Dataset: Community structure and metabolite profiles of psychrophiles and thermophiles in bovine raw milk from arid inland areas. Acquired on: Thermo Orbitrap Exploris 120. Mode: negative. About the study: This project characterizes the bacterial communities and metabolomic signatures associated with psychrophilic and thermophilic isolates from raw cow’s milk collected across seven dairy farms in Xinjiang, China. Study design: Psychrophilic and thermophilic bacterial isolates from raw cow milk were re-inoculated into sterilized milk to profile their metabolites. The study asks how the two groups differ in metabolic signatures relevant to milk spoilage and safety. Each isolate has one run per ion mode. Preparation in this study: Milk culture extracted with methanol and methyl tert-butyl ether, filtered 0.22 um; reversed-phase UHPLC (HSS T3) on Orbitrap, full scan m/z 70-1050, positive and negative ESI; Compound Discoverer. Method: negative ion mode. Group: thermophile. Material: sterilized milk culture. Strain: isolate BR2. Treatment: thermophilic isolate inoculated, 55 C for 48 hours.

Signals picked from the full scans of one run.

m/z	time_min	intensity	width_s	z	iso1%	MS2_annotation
415.2323	6.67	2.2e5	2	-	-
134.8951	6.68	5.1e6	30	-	-
299.2600	6.68	8.5e5	4	1	26
136.8921	6.68	1.7e6	48	-	-
135.8952	6.68	5.9e5	25	-	-
983.2211	6.68	3.1e5	3	1	28
149.0100	6.71	1.1e6	3	-	-
165.0413	6.72	1.3e7	3	1	4
166.0409	6.72	1.4e6	3	1	7
433.1039	6.72	8.1e5	2	1	33
387.0981	6.72	7.9e5	3	1	32
269.2131	6.72	4.3e5	3	-	-	C16H29O3-
423.0750	6.72	3.2e5	2	1	30
849.5995	6.72	2.0e5	12	-	-
477.3629	6.72	2.7e5	2	1	46
831.4958	6.73	2.3e5	3	1	48
659.4553	6.73	1.9e5	3	-	-
465.3055	6.73	9.8e5	2	1	32
403.3075	6.73	5.6e5	6	-	-
823.5836	6.75	2.1e5	15	-	-
425.1981	6.75	2.6e5	13	-	-
369.1600	6.76	4.2e6	47	-	-
205.1603	6.76	5.3e5	2	-	-
587.1273	6.76	2.2e5	48	-	-
619.4233	6.76	2.2e5	10	-	-
953.1949	6.76	1.9e5	4	-	-
931.7084	6.76	2.2e5	7	-	-
370.1614	6.77	9.8e5	44	-	-
371.1559	6.77	4.5e5	44	-	-
472.2418	6.78	2.0e5	28	-	-
371.2238	6.78	7.1e5	2	1	32	C23H31O4-
325.2181	6.78	3.8e5	2	-	-
766.5412	6.78	2.8e5	23	1	56
331.2684	6.78	2.5e5	26	-	-
606.4436	6.78	2.3e5	2	-	-
377.2493	6.78	2.0e5	6	-	-
832.6104	6.79	4.0e6	23	1	51	C45H87NO10P-
250.1456	6.79	3.1e6	2	1	15
804.5787	6.79	1.9e6	23	1	50
857.6787	6.79	1.9e6	19	1	54	SM 42:2;O2, C47H93N2O6P [M+HCOO]-
693.4750	6.79	1.6e6	18	-	-
830.5943	6.79	9.4e5	23	-	-	C44H84NO8P [M+HCOO]-
716.5244	6.79	8.8e5	24	-	-	PE 34:1, C39H76NO8P [M-H]-
831.6619	6.79	7.5e5	19	1	53
588.4325	6.79	5.7e5	2	1	28
822.5810	6.79	3.9e5	16	-	-
800.5472	6.79	3.8e5	18	1	45
778.5636	6.79	2.8e5	17	1	46
589.3437	6.79	2.2e5	2	-	-
868.6459	6.79	1.9e5	6	-	-
858.6253	6.79	6.1e5	20	1	48
802.5627	6.79	4.2e5	19	1	60
854.5923	6.79	2.2e5	22	-	-
311.2026	6.80	1.4e6	3	1	21	C21H27O2-
551.3431	6.80	1.3e6	2	1	36
462.2328	6.80	2.7e5	2	-	-
695.2589	6.80	2.3e5	2	1	66
592.3698	6.80	9.5e5	2	-	-
593.3738	6.80	6.1e5	4	1	29
409.2457	6.80	4.2e5	27	-	-
439.2171	6.80	2.2e5	2	-	-
806.5879	6.81	5.1e5	15	-	-
828.5768	6.81	2.1e5	12	-	-
835.6188	6.81	1.9e5	16	-	-
714.5105	6.81	3.4e6	26	1	41	PE 34:2, C39H74NO8P [M-H]-
845.6783	6.81	2.8e5	18	1	71
717.5294	6.81	3.8e5	23	-	-
827.5659	6.81	2.3e5	9	-	-
297.2444	6.82	1.3e6	4	1	20
552.3119	6.82	4.5e5	6	-	-
479.3215	6.82	2.9e5	2	-	-
807.5941	6.82	2.1e5	9	-	-
615.5129	6.82	1.9e5	16	-	-
201.0410	6.82	4.4e5	23	-	-
580.3663	6.82	3.1e5	14	-	-
615.3265	6.83	3.9e5	6	1	53
347.1724	6.83	7.2e6	2	1	21	C16H27O8-
551.3100	6.83	1.0e6	6	-	-
445.2228	6.83	5.6e5	26	-	-
323.1724	6.83	4.1e5	3	-	-
337.1439	6.83	3.6e5	2	-	-
515.2188	6.83	2.7e5	27	-	-
731.4877	6.83	2.6e5	21	-	-
605.2974	6.83	2.3e5	5	1	57
553.3090	6.83	2.2e5	4	-	-
842.5934	6.83	2.0e5	24	-	-
301.1670	6.84	9.2e5	2	-	-
831.5998	6.84	4.4e5	19	-	-
546.4213	6.84	2.2e5	2	-	-
723.4781	6.85	5.0e5	18	-	-
740.4828	6.85	2.9e5	9	-	-
743.5478	6.85	2.3e5	23	-	-
213.0961	6.85	2.0e5	2	-	-
369.3383	6.86	2.8e5	14	-	-
740.5265	6.86	2.6e5	18	-	-
847.6476	6.86	2.0e5	11	-	-
602.4486	6.86	3.0e5	4	-	-
648.4713	6.87	4.0e5	32	-	-
590.4487	6.87	3.9e5	3	-	-
676.5010	6.87	3.1e5	24	-	-
